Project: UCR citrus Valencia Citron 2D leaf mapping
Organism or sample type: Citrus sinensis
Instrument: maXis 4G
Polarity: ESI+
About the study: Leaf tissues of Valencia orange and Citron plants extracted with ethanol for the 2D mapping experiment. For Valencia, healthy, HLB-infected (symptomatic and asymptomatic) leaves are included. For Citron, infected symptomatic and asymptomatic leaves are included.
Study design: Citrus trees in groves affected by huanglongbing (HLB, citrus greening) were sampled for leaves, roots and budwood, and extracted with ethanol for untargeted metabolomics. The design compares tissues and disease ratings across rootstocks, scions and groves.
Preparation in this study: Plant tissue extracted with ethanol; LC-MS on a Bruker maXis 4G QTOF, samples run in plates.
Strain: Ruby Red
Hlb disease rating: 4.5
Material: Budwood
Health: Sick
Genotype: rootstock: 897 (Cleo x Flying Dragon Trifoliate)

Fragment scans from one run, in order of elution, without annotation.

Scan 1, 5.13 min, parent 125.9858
(84.9578, 100%)
(102.9671, 9%)
(105.0346, 7%)
(116.0111, 5%)

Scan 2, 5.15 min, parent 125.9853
(84.9594, 100%)
(102.9707, 14%)

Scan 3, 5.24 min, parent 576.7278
(130.0645, 11%)
(169.0836, 5%)
(189.0395, 5%)
(334.0900, 5%)
(349.1403, 7%)
(373.1818, 7%)
(425.1205, 5%)
(427.1248, 6%)
(470.1887, 5%)
(484.1897, 5%)
(505.7125, 7%)
(528.2206, 6%)
(566.1514, 4%)
(576.7282, 100%)

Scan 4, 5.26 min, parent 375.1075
(101.0602, 6%)
(111.0423, 7%)
(129.0541, 6%)
(175.0417, 7%)
(187.0953, 13%)
(298.9220, 5%)
(312.0277, 7%)
(327.0480, 11%)
(342.0686, 6%)
(345.0593, 37%)
(360.0718, 8%)
(361.0859, 7%)
(373.1876, 49%)
(375.1097, 100%)

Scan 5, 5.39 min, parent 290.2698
(105.0684, 8%)
(127.0389, 9%)
(133.1004, 9%)
(175.0386, 10%)
(187.0386, 10%)
(220.9067, 12%)
(228.1404, 15%)
(230.9305, 9%)
(242.2465, 18%)
(246.1299, 18%)
(266.0759, 9%)
(274.8943, 10%)
(275.0677, 9%)
(290.2657, 100%)

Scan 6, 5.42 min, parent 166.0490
(84.9375, 7%)
(84.9590, 53%)
(90.0182, 7%)
(102.9683, 7%)
(121.0277, 16%)
(125.9492, 6%)
(125.9866, 28%)
(143.9937, 44%)
(144.9919, 6%)
(152.0235, 8%)
(152.0936, 9%)
(162.0053, 18%)
(164.0487, 6%)
(166.0471, 100%)

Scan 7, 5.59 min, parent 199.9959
(119.0342, 11%)
(135.9707, 16%)
(147.0184, 15%)
(158.0011, 32%)
(163.1463, 18%)
(167.0138, 13%)
(175.9640, 37%)
(176.0156, 55%)
(176.9799, 41%)
(181.9779, 22%)
(185.0485, 14%)
(194.9843, 29%)
(195.0410, 16%)
(199.9975, 100%)

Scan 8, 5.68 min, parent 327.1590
(107.0827, 9%)
(135.1163, 16%)
(193.0534, 17%)
(230.7542, 8%)
(239.0664, 9%)
(241.0425, 11%)
(253.0812, 15%)
(271.1017, 13%)
(297.1089, 20%)
(305.0732, 10%)
(306.1023, 8%)
(314.0201, 10%)
(315.1043, 11%)
(327.1610, 100%)

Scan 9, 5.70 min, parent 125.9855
(81.0701, 9%)
(84.9589, 100%)
(102.9702, 26%)
(113.0371, 9%)
(125.9834, 9%)

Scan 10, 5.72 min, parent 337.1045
(154.1344, 4%)
(189.0605, 5%)
(220.0447, 4%)
(260.0918, 4%)
(282.0838, 6%)
(282.9565, 5%)
(293.1960, 4%)
(296.9211, 5%)
(299.0925, 6%)
(312.9243, 8%)
(325.0054, 5%)
(331.1291, 5%)
(331.9313, 5%)
(337.1044, 100%)

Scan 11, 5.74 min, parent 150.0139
(105.0370, 8%)
(144.0002, 12%)
(146.0243, 10%)
(150.0119, 100%)

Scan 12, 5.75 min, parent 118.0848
(76.9320, 4%)
(118.0856, 100%)

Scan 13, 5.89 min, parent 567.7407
(130.0671, 8%)
(170.0583, 7%)
(309.9160, 7%)
(337.1080, 16%)
(338.1035, 9%)
(375.1441, 7%)
(391.1074, 7%)
(401.7868, 6%)
(446.8674, 7%)
(473.7752, 7%)
(475.4083, 7%)
(535.0432, 9%)
(553.7473, 9%)
(567.7381, 100%)

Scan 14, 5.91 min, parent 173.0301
(122.0172, 19%)
(129.0618, 11%)
(130.9684, 17%)
(132.0052, 11%)
(148.0181, 9%)
(150.0137, 100%)
(154.9689, 18%)
(156.0009, 10%)
(161.0374, 17%)
(165.0011, 9%)
(170.0353, 40%)

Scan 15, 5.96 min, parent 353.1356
(185.0239, 9%)
(285.1220, 7%)
(302.8772, 8%)
(307.9205, 8%)
(310.8834, 11%)
(314.2131, 8%)
(321.1055, 100%)
(322.1110, 16%)
(332.8569, 6%)
(333.9841, 7%)
(335.1372, 9%)
(348.1054, 12%)
(351.1868, 7%)
(353.1392, 84%)

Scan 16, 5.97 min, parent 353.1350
(95.0701, 7%)
(230.9303, 7%)
(287.9038, 7%)
(290.9860, 7%)
(302.8746, 8%)
(321.1088, 100%)
(322.1110, 11%)
(329.3943, 9%)
(329.8945, 9%)
(335.1330, 8%)
(340.8871, 11%)
(341.1013, 8%)
(347.0862, 7%)
(353.1367, 78%)

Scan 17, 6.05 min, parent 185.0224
(116.0079, 24%)
(123.0839, 22%)
(133.9798, 100%)
(143.9958, 40%)
(147.0193, 24%)
(162.0100, 45%)
(163.1156, 18%)
(170.0400, 34%)
(172.9694, 26%)
(179.0421, 31%)
(180.0138, 52%)
(181.0153, 24%)
(182.0467, 33%)
(182.9762, 20%)

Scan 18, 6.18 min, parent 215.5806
(95.0481, 18%)
(118.0265, 17%)
(161.0423, 23%)
(170.0415, 65%)
(171.0385, 18%)
(186.0628, 67%)
(191.0331, 18%)
(193.0650, 27%)
(193.9484, 24%)
(195.0717, 77%)
(198.0984, 16%)
(203.0637, 31%)
(204.0744, 100%)
(213.0776, 28%)

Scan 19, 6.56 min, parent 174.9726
(134.9510, 8%)
(139.0186, 8%)
(141.9547, 13%)
(148.0125, 9%)
(150.0173, 10%)
(151.0003, 12%)
(151.9830, 14%)
(152.0297, 5%)
(152.9525, 11%)
(160.0098, 17%)
(169.9945, 12%)
(170.0307, 11%)
(174.9737, 100%)

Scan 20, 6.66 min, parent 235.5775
(143.0205, 12%)
(145.0248, 12%)
(157.0180, 31%)
(166.0195, 21%)
(180.0188, 12%)
(181.0361, 29%)
(183.0363, 15%)
(190.0412, 57%)
(192.0612, 13%)
(206.0619, 30%)
(215.0658, 100%)
(221.0111, 14%)
(224.0089, 21%)
(224.0704, 58%)

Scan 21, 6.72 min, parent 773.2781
(153.1275, 23%)
(353.0797, 13%)
(417.8364, 14%)
(426.0948, 13%)
(441.1175, 20%)
(476.8053, 18%)
(546.7173, 14%)
(571.9534, 13%)
(630.9988, 17%)
(647.2330, 14%)
(688.9954, 14%)
(698.3521, 13%)
(719.4200, 14%)
(773.2809, 100%)

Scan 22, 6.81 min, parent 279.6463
(91.0546, 39%)
(125.0018, 46%)
(135.1092, 56%)
(150.9845, 38%)
(174.2050, 39%)
(175.1503, 60%)
(184.0746, 79%)
(195.0450, 56%)
(201.0803, 40%)
(213.9172, 43%)
(240.1016, 100%)
(249.8979, 44%)
(254.9483, 72%)
(278.1385, 51%)

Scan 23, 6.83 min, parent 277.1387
(95.0835, 3%)
(131.0008, 4%)
(149.0100, 3%)
(156.0369, 30%)
(165.0445, 3%)
(175.0521, 3%)
(184.0682, 4%)
(191.0230, 3%)
(198.9580, 3%)
(213.9227, 4%)
(217.0379, 4%)
(234.9499, 5%)
(254.9510, 3%)
(277.1385, 100%)

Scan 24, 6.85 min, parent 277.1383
(123.1165, 2%)
(131.0052, 4%)
(147.0312, 4%)
(149.0101, 11%)
(156.0361, 14%)
(167.0221, 4%)
(177.0057, 2%)
(221.0349, 2%)
(234.9502, 6%)
(235.0576, 2%)
(236.9380, 3%)
(252.9642, 3%)
(257.9669, 3%)
(277.1374, 100%)

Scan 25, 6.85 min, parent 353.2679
(104.0625, 11%)
(107.0832, 14%)
(109.0982, 13%)
(136.1180, 11%)
(159.1139, 10%)
(161.1353, 11%)
(165.1289, 15%)
(216.8938, 11%)
(243.2129, 22%)
(261.2191, 100%)
(262.2245, 42%)
(296.9170, 12%)
(335.2585, 19%)
(353.2710, 57%)

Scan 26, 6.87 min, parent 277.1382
(136.9143, 7%)
(148.9974, 10%)
(156.0337, 24%)
(169.1459, 6%)
(198.9589, 6%)
(213.9230, 8%)
(220.9745, 6%)
(229.9955, 21%)
(234.9517, 17%)
(248.0138, 7%)
(257.9761, 7%)
(259.1272, 14%)
(266.9478, 8%)
(277.1396, 100%)

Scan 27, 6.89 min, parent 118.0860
(116.9407, 5%)
(118.0569, 6%)
(118.0850, 100%)
(118.1166, 7%)

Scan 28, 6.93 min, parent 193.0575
(114.9534, 33%)
(116.9690, 41%)
(123.9640, 50%)
(135.0450, 100%)
(156.0599, 100%)
(161.1662, 67%)
(168.9476, 41%)
(170.0413, 59%)
(171.0212, 46%)
(179.0459, 70%)
(184.0493, 91%)
(188.9644, 37%)
(191.0470, 52%)

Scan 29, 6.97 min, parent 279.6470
(113.9950, 61%)
(149.0135, 61%)
(162.0141, 88%)
(183.0301, 73%)
(184.0762, 95%)
(187.0647, 63%)
(192.9602, 93%)
(220.9502, 61%)
(228.9790, 100%)
(241.1091, 63%)
(254.9392, 63%)
(254.9881, 56%)
(257.0693, 78%)
(259.9677, 76%)

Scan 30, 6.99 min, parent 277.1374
(130.0293, 9%)
(147.0345, 9%)
(156.0350, 33%)
(170.9972, 10%)
(179.0526, 11%)
(229.0328, 10%)
(237.1761, 10%)
(249.9288, 11%)
(253.0130, 11%)
(253.9263, 11%)
(254.0633, 15%)
(269.9181, 11%)
(275.2758, 13%)
(277.1390, 100%)

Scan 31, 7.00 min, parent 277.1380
(81.0693, 8%)
(99.9907, 7%)
(114.0596, 6%)
(124.0306, 6%)
(156.0348, 9%)
(198.9270, 7%)
(200.9578, 6%)
(230.9289, 7%)
(234.9575, 13%)
(244.9357, 7%)
(252.9621, 11%)
(257.9691, 9%)
(259.9615, 6%)
(277.1382, 100%)

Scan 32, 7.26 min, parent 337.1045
(136.9318, 4%)
(158.9301, 6%)
(235.0090, 5%)
(242.9608, 5%)
(266.9181, 6%)
(269.9287, 4%)
(282.0618, 4%)
(282.8625, 6%)
(310.1029, 5%)
(313.9793, 5%)
(316.9070, 5%)
(318.9918, 5%)
(326.9173, 6%)
(337.1046, 100%)

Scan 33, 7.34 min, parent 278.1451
(104.1079, 12%)
(131.0017, 8%)
(147.0295, 11%)
(150.0870, 10%)
(152.9519, 16%)
(156.0383, 37%)
(177.0006, 19%)
(189.1600, 9%)
(191.9767, 11%)
(212.9954, 14%)
(230.9264, 13%)
(239.0104, 10%)
(242.3014, 10%)
(278.1475, 100%)

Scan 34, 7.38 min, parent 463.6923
(76.0391, 16%)
(95.0869, 10%)
(130.0464, 15%)
(177.0348, 9%)
(183.0425, 9%)
(287.0988, 8%)
(318.1851, 7%)
(335.2574, 100%)
(336.2611, 14%)
(388.8971, 10%)
(399.1839, 11%)
(417.7104, 9%)
(426.1630, 9%)
(463.6924, 57%)

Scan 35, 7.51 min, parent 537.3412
(147.0417, 10%)
(175.9900, 8%)
(369.4511, 8%)
(372.8333, 8%)
(417.1541, 8%)
(430.9808, 11%)
(440.0288, 10%)
(466.8245, 9%)
(475.2645, 9%)
(488.1408, 9%)
(498.4986, 20%)
(511.9578, 10%)
(530.7396, 8%)
(537.3434, 100%)

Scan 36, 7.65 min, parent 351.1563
(107.0511, 13%)
(148.9996, 14%)
(215.0289, 41%)
(248.9343, 12%)
(251.9179, 15%)
(254.9129, 14%)
(272.9161, 15%)
(289.0405, 13%)
(311.9056, 13%)
(316.9457, 15%)
(330.8982, 19%)
(331.2527, 14%)
(349.1394, 40%)
(351.1586, 100%)

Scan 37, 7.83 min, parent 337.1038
(98.9841, 9%)
(213.9788, 6%)
(238.8835, 6%)
(251.8935, 15%)
(263.9017, 8%)
(274.9367, 7%)
(276.9030, 6%)
(293.8934, 8%)
(300.8837, 9%)
(308.9119, 13%)
(331.2098, 8%)
(335.0269, 12%)
(335.3019, 6%)
(337.1073, 100%)

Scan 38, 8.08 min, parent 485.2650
(148.9971, 34%)
(167.0050, 14%)
(319.9150, 13%)
(335.2532, 14%)
(337.2535, 11%)
(337.2802, 26%)
(341.2954, 11%)
(381.3644, 10%)
(389.9000, 10%)
(396.3970, 15%)
(428.8723, 12%)
(450.8503, 10%)
(483.3141, 11%)
(485.2681, 100%)

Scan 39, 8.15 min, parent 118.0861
(97.0185, 15%)
(118.0854, 100%)

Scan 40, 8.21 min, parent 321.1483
(212.9160, 8%)
(222.0540, 7%)
(240.0497, 7%)
(242.9515, 10%)
(251.1223, 9%)
(263.0501, 8%)
(270.9213, 10%)
(276.8954, 8%)
(282.9186, 11%)
(285.9225, 7%)
(293.8829, 7%)
(295.9046, 7%)
(296.2420, 7%)
(321.1476, 100%)

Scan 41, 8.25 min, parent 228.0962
(81.0693, 34%)
(119.0080, 17%)
(128.0128, 17%)
(131.0513, 17%)
(146.0233, 18%)
(151.0323, 22%)
(160.0337, 100%)
(163.0397, 14%)
(175.0360, 28%)
(187.0389, 20%)
(187.0723, 15%)
(193.0170, 18%)
(213.0537, 14%)
(218.9942, 30%)

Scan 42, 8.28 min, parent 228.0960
(81.0673, 82%)
(95.0805, 33%)
(128.0127, 48%)
(130.0773, 39%)
(132.0517, 43%)
(146.0159, 43%)
(153.0700, 25%)
(160.0349, 54%)
(175.0381, 100%)
(187.0687, 57%)
(196.0679, 24%)
(213.0556, 35%)
(214.0609, 48%)
(225.0186, 30%)

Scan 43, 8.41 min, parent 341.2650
(147.8149, 6%)
(192.8831, 6%)
(204.0571, 7%)
(225.0764, 7%)
(236.9054, 6%)
(248.9491, 6%)
(278.9205, 11%)
(279.3393, 6%)
(281.8486, 8%)
(300.9008, 7%)
(311.2747, 6%)
(322.8878, 6%)
(339.1032, 7%)
(341.2656, 100%)

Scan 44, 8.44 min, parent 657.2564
(441.1961, 6%)
(454.1544, 4%)
(467.1703, 5%)
(482.1511, 5%)
(496.1761, 5%)
(514.1841, 4%)
(569.2352, 15%)
(570.2513, 8%)
(571.2194, 5%)
(597.2321, 56%)
(598.2313, 23%)
(599.2349, 7%)
(630.2624, 5%)
(657.2570, 100%)

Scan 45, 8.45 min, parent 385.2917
(238.0027, 9%)
(270.0560, 11%)
(290.9016, 10%)
(295.0477, 9%)
(306.0799, 11%)
(308.0977, 8%)
(331.0302, 8%)
(333.8973, 10%)
(363.8306, 12%)
(375.1239, 13%)
(378.4016, 10%)
(378.8844, 10%)
(379.0731, 9%)
(385.2910, 100%)

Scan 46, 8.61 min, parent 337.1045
(79.0538, 7%)
(142.0058, 6%)
(143.9982, 8%)
(147.0406, 10%)
(159.0326, 8%)
(192.9656, 7%)
(203.0333, 100%)
(204.0359, 11%)
(251.9094, 8%)
(270.0775, 5%)
(276.1066, 5%)
(308.9072, 12%)
(327.9223, 9%)
(337.1043, 66%)

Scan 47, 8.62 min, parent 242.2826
(173.0533, 69%)
(175.9918, 29%)
(179.9926, 40%)
(187.0701, 55%)
(189.0544, 66%)
(201.0497, 24%)
(203.9532, 43%)
(205.1166, 33%)
(212.9243, 29%)
(215.9502, 79%)
(224.9972, 28%)
(230.8995, 36%)
(236.0222, 34%)
(242.2856, 100%)

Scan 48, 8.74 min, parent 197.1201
(98.9787, 16%)
(117.9553, 12%)
(118.9196, 18%)
(137.1247, 16%)
(138.9568, 15%)
(149.0149, 30%)
(168.0231, 11%)
(170.0432, 13%)
(174.9748, 100%)
(176.9718, 12%)
(178.1319, 15%)
(179.0584, 32%)
(190.9218, 13%)
(191.0646, 26%)

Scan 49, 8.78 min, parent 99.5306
(82.0644, 72%)
(87.0042, 100%)

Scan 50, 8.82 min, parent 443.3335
(83.0504, 7%)
(169.0364, 8%)
(261.0984, 11%)
(270.9092, 9%)
(320.3251, 8%)
(339.8761, 8%)
(349.2037, 9%)
(363.8767, 8%)
(401.2490, 9%)
(401.9529, 8%)
(403.1913, 11%)
(413.2316, 8%)
(421.0835, 9%)
(443.3324, 100%)

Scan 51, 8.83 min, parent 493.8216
(168.9745, 2%)
(247.0374, 2%)
(303.2036, 3%)
(311.6998, 2%)
(315.6801, 2%)
(325.6670, 2%)
(339.2296, 2%)
(376.2223, 2%)
(402.8252, 2%)
(413.0345, 2%)
(423.2741, 3%)
(451.3174, 2%)
(456.9566, 2%)
(493.8217, 100%)

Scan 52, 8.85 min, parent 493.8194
(86.0969, 2%)
(308.6917, 2%)
(310.1996, 4%)
(310.6979, 2%)
(322.1884, 2%)
(331.2047, 2%)
(360.7129, 1%)
(367.2360, 2%)
(398.8523, 2%)
(423.2872, 2%)
(428.7726, 2%)
(430.7930, 2%)
(482.8907, 2%)
(493.8210, 100%)

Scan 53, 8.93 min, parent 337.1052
(165.0236, 8%)
(200.0112, 9%)
(200.0990, 10%)
(211.1672, 8%)
(219.0454, 8%)
(266.2033, 13%)
(269.9033, 8%)
(277.2135, 10%)
(296.7120, 9%)
(301.8848, 9%)
(303.1775, 9%)
(330.9370, 8%)
(335.1356, 20%)
(337.1046, 100%)

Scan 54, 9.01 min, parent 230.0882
(131.0493, 31%)
(146.0286, 18%)
(154.0179, 20%)
(159.0446, 25%)
(170.0719, 26%)
(175.0360, 55%)
(187.0363, 30%)
(187.0734, 39%)
(199.0368, 17%)
(199.0580, 23%)
(201.0509, 25%)
(213.0573, 17%)
(214.0605, 48%)
(230.0897, 100%)

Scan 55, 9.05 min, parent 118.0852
(116.9733, 12%)
(117.9598, 11%)
(118.0592, 7%)
(118.0860, 100%)
(118.1239, 4%)

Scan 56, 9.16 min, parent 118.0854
(117.9687, 4%)
(117.9854, 9%)
(118.0524, 11%)
(118.0847, 100%)

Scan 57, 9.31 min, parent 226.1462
(83.0821, 17%)
(95.0848, 16%)
(130.9995, 35%)
(149.0124, 36%)
(167.0202, 67%)
(175.0391, 24%)
(184.9852, 14%)
(198.7933, 11%)
(198.9838, 9%)
(203.1284, 12%)
(204.1410, 8%)
(212.1350, 100%)
(214.0634, 8%)
(214.1287, 9%)

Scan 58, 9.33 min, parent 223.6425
(97.1015, 9%)
(109.0949, 9%)
(131.0010, 45%)
(149.0110, 30%)
(156.9824, 8%)
(175.1152, 13%)
(177.0507, 14%)
(194.1219, 28%)
(198.2411, 14%)
(203.1296, 100%)
(203.1822, 9%)
(212.1329, 83%)
(221.1210, 9%)
(221.1410, 12%)

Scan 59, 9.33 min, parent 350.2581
(109.1039, 4%)
(112.0282, 5%)
(112.9912, 3%)
(149.0105, 6%)
(167.0224, 3%)
(212.1320, 4%)
(223.0563, 5%)
(313.2017, 7%)
(314.2033, 4%)
(331.2138, 11%)
(331.2888, 11%)
(332.2185, 4%)
(332.7553, 3%)
(350.2562, 100%)

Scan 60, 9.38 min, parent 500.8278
(151.1126, 3%)
(255.1548, 4%)
(289.1681, 4%)
(317.2183, 3%)
(322.1176, 3%)
(331.7369, 3%)
(332.2229, 3%)
(379.2420, 4%)
(387.7448, 3%)
(435.2884, 3%)
(466.1446, 3%)
(487.3343, 3%)
(491.8181, 4%)
(500.8289, 100%)

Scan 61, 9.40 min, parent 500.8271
(260.1545, 2%)
(289.1920, 3%)
(297.7003, 4%)
(301.1436, 2%)
(311.2033, 2%)
(317.2040, 4%)
(345.7436, 2%)
(359.8518, 2%)
(363.8135, 2%)
(373.7443, 5%)
(403.2256, 2%)
(486.8336, 2%)
(494.3362, 2%)
(500.8270, 100%)

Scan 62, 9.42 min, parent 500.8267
(252.9781, 2%)
(270.9224, 3%)
(275.1576, 2%)
(276.1676, 3%)
(311.7030, 5%)
(364.2045, 3%)
(392.2286, 3%)
(403.0378, 4%)
(430.7947, 3%)
(433.0038, 3%)
(438.0345, 2%)
(493.4216, 3%)
(498.2756, 2%)
(500.8282, 100%)

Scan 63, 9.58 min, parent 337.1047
(113.0558, 9%)
(169.0298, 11%)
(192.9842, 10%)
(199.0299, 9%)
(205.0134, 9%)
(235.9912, 10%)
(251.9008, 13%)
(260.9063, 16%)
(265.1347, 11%)
(271.9407, 10%)
(301.2199, 12%)
(314.1748, 13%)
(335.3612, 10%)
(337.1051, 100%)

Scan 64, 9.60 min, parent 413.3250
(123.1237, 5%)
(214.1053, 6%)
(233.9453, 6%)
(311.8742, 6%)
(314.8111, 7%)
(332.9005, 11%)
(347.9012, 7%)
(352.8924, 7%)
(353.2905, 6%)
(368.8667, 6%)
(389.3416, 7%)
(395.9208, 10%)
(410.8532, 6%)
(413.3228, 100%)

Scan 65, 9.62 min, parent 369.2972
(151.1377, 9%)
(190.9862, 12%)
(196.9773, 9%)
(212.9250, 9%)
(242.1445, 10%)
(287.8335, 10%)
(300.8440, 9%)
(305.3704, 9%)
(306.0567, 9%)
(306.8834, 10%)
(332.8974, 9%)
(335.3625, 11%)
(342.8668, 11%)
(369.2957, 100%)

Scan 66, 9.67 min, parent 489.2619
(185.0181, 16%)
(214.9860, 5%)
(296.8755, 7%)
(337.1494, 5%)
(385.1000, 4%)
(385.2286, 5%)
(388.8024, 5%)
(388.9054, 8%)
(425.8458, 6%)
(434.7674, 7%)
(451.4466, 7%)
(461.3399, 6%)
(472.8878, 4%)
(489.2639, 100%)

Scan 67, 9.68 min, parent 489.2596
(117.0483, 7%)
(185.0274, 11%)
(259.0937, 5%)
(337.1426, 5%)
(339.1604, 5%)
(404.3389, 5%)
(406.3561, 5%)
(421.3410, 5%)
(436.2813, 6%)
(441.9731, 8%)
(447.8762, 5%)
(448.4489, 7%)
(458.9895, 5%)
(489.2574, 100%)

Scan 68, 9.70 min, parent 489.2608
(283.9812, 11%)
(309.9142, 10%)
(322.9911, 12%)
(328.2339, 10%)
(337.1405, 18%)
(359.8793, 11%)
(410.8356, 18%)
(439.3326, 16%)
(449.8113, 10%)
(463.8661, 12%)
(469.2902, 13%)
(471.0214, 12%)
(473.9951, 13%)
(489.2552, 100%)

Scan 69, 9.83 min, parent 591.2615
(429.2047, 3%)
(444.2275, 3%)
(445.2375, 2%)
(458.2481, 2%)
(459.2278, 3%)
(471.2202, 2%)
(473.2258, 4%)
(474.2422, 2%)
(487.2497, 4%)
(531.2323, 4%)
(532.2401, 7%)
(533.2539, 4%)
(589.2455, 4%)
(591.2599, 100%)

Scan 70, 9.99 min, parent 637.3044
(147.1192, 13%)
(169.0766, 13%)
(223.1419, 13%)
(260.9921, 10%)
(337.0305, 14%)
(338.0414, 19%)
(393.0911, 40%)
(394.0995, 11%)
(462.7538, 10%)
(474.8306, 11%)
(525.1772, 40%)
(581.2419, 89%)
(582.2370, 23%)
(637.3076, 100%)

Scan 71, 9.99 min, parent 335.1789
(159.0304, 12%)
(221.0381, 13%)
(222.0438, 11%)
(239.0401, 12%)
(242.2200, 21%)
(243.0542, 12%)
(243.8074, 14%)
(261.0708, 17%)
(267.9240, 11%)
(272.9267, 11%)
(279.0726, 23%)
(285.8878, 15%)
(291.8875, 12%)
(335.1794, 100%)

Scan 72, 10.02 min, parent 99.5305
(87.0019, 47%)
(97.0071, 52%)
(97.0261, 100%)

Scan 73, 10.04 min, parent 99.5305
(87.0073, 35%)
(88.0223, 21%)
(97.0075, 100%)
(97.0328, 10%)

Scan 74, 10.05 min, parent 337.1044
(164.0464, 11%)
(167.0005, 11%)
(205.2577, 10%)
(221.0336, 17%)
(241.2166, 14%)
(242.2252, 19%)
(295.1975, 11%)
(303.2354, 26%)
(313.2060, 34%)
(331.2151, 67%)
(332.2207, 11%)
(335.1821, 53%)
(335.2242, 44%)
(337.1037, 100%)

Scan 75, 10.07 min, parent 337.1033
(85.1005, 14%)
(97.0981, 13%)
(203.0228, 16%)
(285.2308, 11%)
(296.3186, 11%)
(303.2362, 22%)
(306.1497, 13%)
(312.2446, 14%)
(313.2004, 15%)
(331.2181, 100%)
(332.2283, 16%)
(335.1756, 49%)
(335.2240, 41%)
(337.1017, 93%)

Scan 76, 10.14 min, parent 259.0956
(173.0600, 7%)
(206.0566, 17%)
(213.0087, 8%)
(213.0548, 7%)
(217.0498, 9%)
(217.0902, 8%)
(218.0544, 12%)
(229.0502, 17%)
(243.0684, 8%)
(244.0660, 14%)
(246.8397, 7%)
(251.9538, 9%)
(252.9471, 30%)
(259.0981, 100%)

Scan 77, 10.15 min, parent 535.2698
(224.0714, 6%)
(389.8556, 5%)
(405.2078, 6%)
(420.2331, 4%)
(431.1816, 4%)
(433.2054, 7%)
(435.2506, 5%)
(447.2260, 9%)
(447.2715, 4%)
(448.2238, 5%)
(461.2350, 9%)
(506.2336, 4%)
(507.2809, 12%)
(535.2707, 100%)

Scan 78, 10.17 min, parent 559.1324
(177.1104, 3%)
(196.9192, 2%)
(248.8822, 3%)
(312.8262, 2%)
(373.1057, 3%)
(396.8998, 2%)
(427.3299, 3%)
(445.8210, 3%)
(464.7795, 2%)
(478.7340, 4%)
(510.7948, 3%)
(519.8190, 2%)
(551.8933, 3%)
(559.1306, 100%)

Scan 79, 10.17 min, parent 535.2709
(223.0654, 10%)
(225.0376, 8%)
(285.0099, 8%)
(355.0685, 21%)
(371.1085, 27%)
(375.1646, 9%)
(399.3646, 7%)
(405.2060, 7%)
(411.7082, 7%)
(419.2158, 7%)
(435.2548, 8%)
(447.2241, 14%)
(507.2670, 8%)
(535.2718, 100%)

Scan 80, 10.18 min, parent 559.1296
(223.0607, 2%)
(225.0566, 3%)
(226.0334, 1%)
(299.8100, 1%)
(301.0534, 1%)
(360.0306, 1%)
(371.0977, 2%)
(371.1743, 1%)
(372.0902, 1%)
(405.2979, 1%)
(446.8322, 1%)
(543.4811, 1%)
(548.8983, 1%)
(559.1312, 100%)

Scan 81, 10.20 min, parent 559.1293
(223.0591, 1%)
(268.9818, 1%)
(355.0844, 1%)
(357.0656, 1%)
(358.0487, 1%)
(371.1064, 2%)
(372.1017, 2%)
(373.0934, 3%)
(374.1001, 1%)
(413.7960, 1%)
(504.7941, 2%)
(543.1714, 1%)
(551.8973, 1%)
(559.1299, 100%)

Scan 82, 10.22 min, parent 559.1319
(228.9796, 7%)
(245.1590, 13%)
(261.1791, 7%)
(360.2522, 7%)
(378.2894, 21%)
(398.8079, 9%)
(407.1255, 7%)
(432.3546, 7%)
(474.0049, 7%)
(497.1913, 10%)
(515.1613, 11%)
(519.3228, 9%)
(529.7081, 7%)
(559.1333, 100%)

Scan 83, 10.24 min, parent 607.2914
(115.9615, 2%)
(381.3014, 6%)
(382.3005, 2%)
(447.2150, 5%)
(448.2293, 2%)
(460.2219, 3%)
(461.2324, 3%)
(462.2452, 3%)
(463.2393, 3%)
(506.2539, 2%)
(533.2493, 10%)
(534.2693, 4%)
(535.2748, 11%)
(607.2949, 100%)

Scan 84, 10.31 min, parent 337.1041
(81.0684, 12%)
(85.0624, 14%)
(119.0832, 13%)
(154.9336, 9%)
(160.8843, 9%)
(162.9157, 11%)
(191.0896, 9%)
(258.8520, 16%)
(272.8892, 11%)
(305.9296, 18%)
(308.9004, 14%)
(313.2122, 10%)
(335.0144, 9%)
(337.1062, 100%)

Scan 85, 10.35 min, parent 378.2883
(85.0999, 4%)
(131.0012, 8%)
(149.0113, 4%)
(223.0476, 10%)
(245.1584, 4%)
(259.0962, 3%)
(267.2623, 4%)
(341.2358, 14%)
(341.3084, 10%)
(342.3051, 4%)
(359.2425, 16%)
(359.3092, 3%)
(360.2481, 3%)
(378.2895, 100%)

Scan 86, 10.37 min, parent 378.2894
(95.0848, 4%)
(112.0307, 6%)
(121.0312, 4%)
(149.0136, 4%)
(167.0223, 4%)
(223.0471, 9%)
(245.1562, 8%)
(267.2660, 7%)
(341.2389, 9%)
(341.3042, 17%)
(342.2403, 4%)
(359.2457, 28%)
(359.3146, 9%)
(378.2881, 100%)

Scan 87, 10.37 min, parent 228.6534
(117.0708, 39%)
(119.9726, 35%)
(132.9657, 30%)
(139.0535, 26%)
(145.0980, 28%)
(163.9623, 20%)
(172.0481, 22%)
(175.0153, 18%)
(175.0369, 37%)
(186.9502, 17%)
(189.0541, 28%)
(217.8175, 27%)
(226.1495, 100%)
(227.1019, 35%)

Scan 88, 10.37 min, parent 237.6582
(81.0690, 12%)
(85.0997, 10%)
(110.0725, 6%)
(112.9935, 6%)
(131.0000, 49%)
(149.0108, 30%)
(208.1396, 14%)
(217.1472, 79%)
(217.2118, 9%)
(220.2665, 9%)
(221.2700, 11%)
(225.8316, 7%)
(226.1508, 100%)
(236.1271, 7%)

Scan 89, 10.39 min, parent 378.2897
(83.0873, 6%)
(85.1007, 5%)
(95.0870, 6%)
(112.0288, 7%)
(131.0006, 6%)
(149.0113, 10%)
(223.0479, 9%)
(245.1582, 7%)
(267.2660, 5%)
(323.2260, 5%)
(341.2332, 14%)
(341.3046, 11%)
(359.2477, 29%)
(378.2897, 100%)

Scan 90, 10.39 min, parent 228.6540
(116.9543, 33%)
(117.0688, 18%)
(130.9683, 30%)
(149.0145, 61%)
(173.0756, 19%)
(175.0403, 38%)
(176.0420, 20%)
(186.9497, 30%)
(205.9862, 21%)
(213.0553, 40%)
(214.0647, 35%)
(214.1260, 25%)
(217.1515, 21%)
(226.1539, 100%)

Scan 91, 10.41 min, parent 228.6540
(81.0700, 27%)
(117.9807, 37%)
(141.9818, 30%)
(142.9742, 33%)
(166.9784, 30%)
(175.0395, 100%)
(186.9777, 29%)
(187.0383, 34%)
(187.0777, 55%)
(188.0736, 27%)
(208.1409, 47%)
(211.0864, 40%)
(217.1550, 48%)
(227.1293, 29%)
